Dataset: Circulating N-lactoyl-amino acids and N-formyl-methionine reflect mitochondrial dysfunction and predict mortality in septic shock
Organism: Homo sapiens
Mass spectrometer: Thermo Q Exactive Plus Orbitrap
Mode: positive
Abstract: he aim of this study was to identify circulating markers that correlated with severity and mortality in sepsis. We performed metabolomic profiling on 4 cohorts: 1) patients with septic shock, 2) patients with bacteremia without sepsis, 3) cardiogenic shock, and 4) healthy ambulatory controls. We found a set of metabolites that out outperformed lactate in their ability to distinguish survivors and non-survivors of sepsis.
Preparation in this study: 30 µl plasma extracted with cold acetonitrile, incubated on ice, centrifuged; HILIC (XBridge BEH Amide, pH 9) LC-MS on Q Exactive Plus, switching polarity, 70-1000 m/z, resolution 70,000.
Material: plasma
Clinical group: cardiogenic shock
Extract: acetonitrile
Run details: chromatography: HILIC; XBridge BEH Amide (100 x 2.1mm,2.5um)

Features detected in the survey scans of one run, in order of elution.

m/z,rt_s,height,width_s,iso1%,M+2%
592.922,332,1.1e6,5,-,-
557.875,332,1.0e6,5,-,-
459.898,332,1.0e6,6,-,-
494.944,332,8.9e5,3,-,-
177.879,332,8.8e5,14,-,-
655.851,332,8.7e5,5,-,-
692.898,332,8.0e5,3,-,-
136.947,332,8.0e5,13,-,-
589.911,332,7.3e5,3,-,-
265.942,332,7.3e5,6,-,-
398.965,332,7.1e5,5,-,-
756.839,332,7.0e5,5,-,-
324.918,332,6.9e5,5,-,-
502.843,332,6.7e5,5,-,-
300.989,332,6.6e5,3,-,-
366.911,332,6.3e5,5,-,-
698.797,332,6.0e5,6,-,-
306.889,332,5.6e5,6,-,-
319.910,332,5.6e5,6,-,-
594.920,332,5.3e5,5,-,-
368.927,332,5.2e5,5,-,-
136.932,332,5.2e5,14,-,-
406.864,332,4.7e5,6,-,-
657.852,332,4.4e5,5,-,-
92.062,332,4.2e5,5,-,-
562.863,332,4.2e5,5,-,-
464.887,332,4.2e5,5,-,-
559.873,332,4.1e5,6,-,-
84.911,332,3.8e5,16,-,-
401.856,332,3.7e5,5,-,-
496.942,332,3.7e5,3,-,-
796.774,332,3.6e5,5,-,-
600.819,332,3.6e5,5,-,-
221.933,332,3.6e5,6,-,-
758.839,332,3.5e5,6,-,-
265.950,332,3.2e5,5,-,-
136.886,332,3.2e5,14,-,-
504.841,332,3.0e5,5,-,-
348.957,332,2.9e5,5,-,-
226.941,332,2.9e5,5,-,-
518.874,332,2.8e5,5,-,-
854.817,332,2.5e5,5,-,-
362.855,332,2.5e5,5,-,-
499.833,332,2.1e5,5,-,-
753.829,332,2.1e5,5,-,-
176.886,332,2.0e5,13,-,-
270.950,332,1.9e5,5,-,-
564.881,332,1.8e5,5,-,-
234.898,332,1.8e5,10,-,-
504.822,332,1.8e5,5,-,-
564.843,332,1.7e5,6,-,-
308.887,332,1.5e5,5,-,-
520.872,332,1.2e5,5,-,-
564.862,332,1.2e5,5,-,-
96.934,332,1.0e5,15,-,-
180.872,333,1.2e6,16,-,-
660.839,333,4.3e5,6,-,-
406.845,333,2.8e5,5,-,-
136.920,333,2.3e5,14,-,-
196.060,333,1.9e5,7,-,-
136.927,333,1.1e5,14,-,-
176.902,333,1.1e5,7,-,-
343.981,334,1.2e6,5,-,-
308.984,334,1.2e6,5,-,-
305.965,334,1.1e6,5,-,-
213.006,334,8.2e5,5,-,-
209.987,334,7.8e5,5,-,-
155.041,334,5.8e5,5,-,-
248.002,334,2.9e5,6,-,-
138.920,335,8.8e5,17,-,-
208.048,335,8.5e5,9,-,-
172.031,335,7.5e5,5,-,-
152.022,335,6.2e5,5,-,-
336.853,335,3.3e5,14,-,-
632.760,335,3.0e5,7,-,-
94.933,335,2.7e5,6,-,-
279.111,335,1.5e5,13,-,-
534.786,335,1.4e5,15,-,-
158.040,335,1.4e5,13,-,-
768.693,335,1.3e5,5,-,-
338.851,335,8.2e4,13,-,-
405.079,336,1.0e6,3,-,-
241.095,336,7.1e5,6,-,-
176.883,336,5.6e5,15,-,-
309.100,336,5.5e5,3,-,-
332.817,336,5.0e5,15,-,-
203.139,336,4.7e5,5,-,-
412.764,336,4.4e5,9,-,-
234.840,336,3.6e5,8,-,-
474.764,336,3.5e5,7,-,-
278.830,336,2.6e5,9,-,-
670.716,336,1.9e5,5,-,-
414.762,336,1.7e5,16,-,-
476.763,336,1.5e5,5,-,-
438.788,336,7.8e4,7,-,-
208.119,338,1.2e6,6,-,-
232.842,338,1.0e6,10,-,-
276.832,338,8.7e5,12,-,-
376.788,338,7.6e5,7,-,-
210.122,338,4.8e5,5,-,-
118.061,338,4.0e5,7,-,-
316.785,338,3.8e5,7,-,-
476.744,338,3.4e5,8,-,-
378.785,338,3.0e5,7,-,-
414.744,338,2.9e5,7,-,-
370.753,338,2.6e5,5,-,-
338.832,338,2.1e5,7,-,-
576.700,338,2.0e5,5,-,-
100.076,338,7.4e4,7,-,-
361.173,339,6.6e5,6,-,-
178.951,339,6.1e5,6,-,-
201.066,339,1.9e5,5,-,-
638.699,339,1.8e5,6,-,-
478.742,339,1.2e5,6,-,-
246.237,340,9.0e5,5,-,-
237.181,340,7.5e5,5,-,-
233.933,340,6.2e5,5,-,-
103.039,340,5.3e5,5,-,-
197.975,340,3.9e5,5,-,-
116.107,340,2.3e5,6,-,-
84.044,340,2.2e5,7,-,-
169.954,340,1.8e5,5,-,-
172.397,340,1.7e5,5,-,-
100.112,340,6.9e4,5,-,-
74.060,341,1.1e6,6,-,-
163.110,341,1.1e6,5,-,-
355.012,341,5.3e5,4,-,-
118.086,341,4.8e5,8,-,-
85.028,341,2.8e5,5,-,-
229.155,342,5.5e5,5,-,-
144.102,342,5.2e5,5,-,-
391.284,342,1.5e5,5,-,-
98.058,343,1.1e6,5,-,-
125.021,343,8.5e5,9,-,-
122.964,343,8.1e5,6,-,-
291.128,343,4.7e5,9,-,-
78.046,345,9.7e5,6,-,-
257.143,345,9.7e5,5,-,-
241.999,345,9.6e5,6,-,-
165.100,345,8.0e5,8,-,-
628.959,345,5.9e5,13,-,-
76.039,345,4.9e5,7,-,-
501.042,345,4.8e5,6,-,-
301.990,345,4.8e5,7,-,-
288.079,345,4.2e5,10,-,-
282.071,345,4.0e5,7,-,-
156.042,345,3.8e5,16,-,-
430.104,345,2.1e5,6,-,-
202.006,346,1.2e6,6,-,-
244.006,346,1.2e6,6,-,-
307.971,346,7.5e5,6,-,-
391.980,346,7.1e5,7,-,-
186.983,346,6.4e5,15,-,-
134.019,346,6.2e5,7,-,-
637.989,346,5.8e5,5,-,-
104.980,346,5.2e5,18,-,-
471.977,346,4.1e5,6,-,-
298.025,346,2.9e5,6,-,-
452.085,346,2.7e5,7,-,-
558.936,346,2.5e5,22,-,-
410.038,346,2.0e5,5,-,-
366.012,347,1.0e6,7,-,-
696.031,347,9.5e5,5,-,-
575.977,347,8.9e5,7,41,-
657.979,347,8.7e5,8,-,-
694.987,347,8.4e5,11,26,-
555.986,347,8.1e5,6,-,-
612.022,347,7.8e5,6,-,-
535.497,347,7.4e5,5,-,-
576.499,347,7.1e5,6,-,-
301.035,347,6.8e5,8,-,-
473.984,347,6.7e5,6,-,-
978.005,347,6.2e5,7,74,-
778.034,347,6.0e5,5,-,-
389.973,347,6.0e5,6,-,-
582.995,347,5.0e5,14,-,-
694.025,347,5.0e5,6,-,-
84.555,347,5.0e5,6,-,-
718.949,347,4.7e5,8,-,-
370.083,347,4.6e5,6,-,-
989.985,347,4.6e5,15,-,-
698.981,347,4.2e5,11,-,-
575.495,347,4.1e5,8,-,-
547.478,347,4.1e5,6,-,-
720.517,347,3.5e5,17,-,-
717.986,347,3.4e5,5,-,-
299.984,347,3.3e5,5,-,-
597.512,347,3.1e5,10,-,-
833.966,347,2.9e5,8,-,-
629.481,347,1.8e5,5,-,-
907.983,348,1.2e6,10,-,-
638.012,348,1.2e6,9,-,-
75.444,348,1.0e6,13,-,-
802.020,348,9.1e5,9,61,-
87.977,348,9.0e5,32,-,-
937.004,348,8.3e5,7,-,-
826.481,348,8.2e5,16,-,-
336.986,348,8.1e5,16,-,-
785.480,348,7.5e5,14,-,-
814.501,348,6.9e5,9,-,-
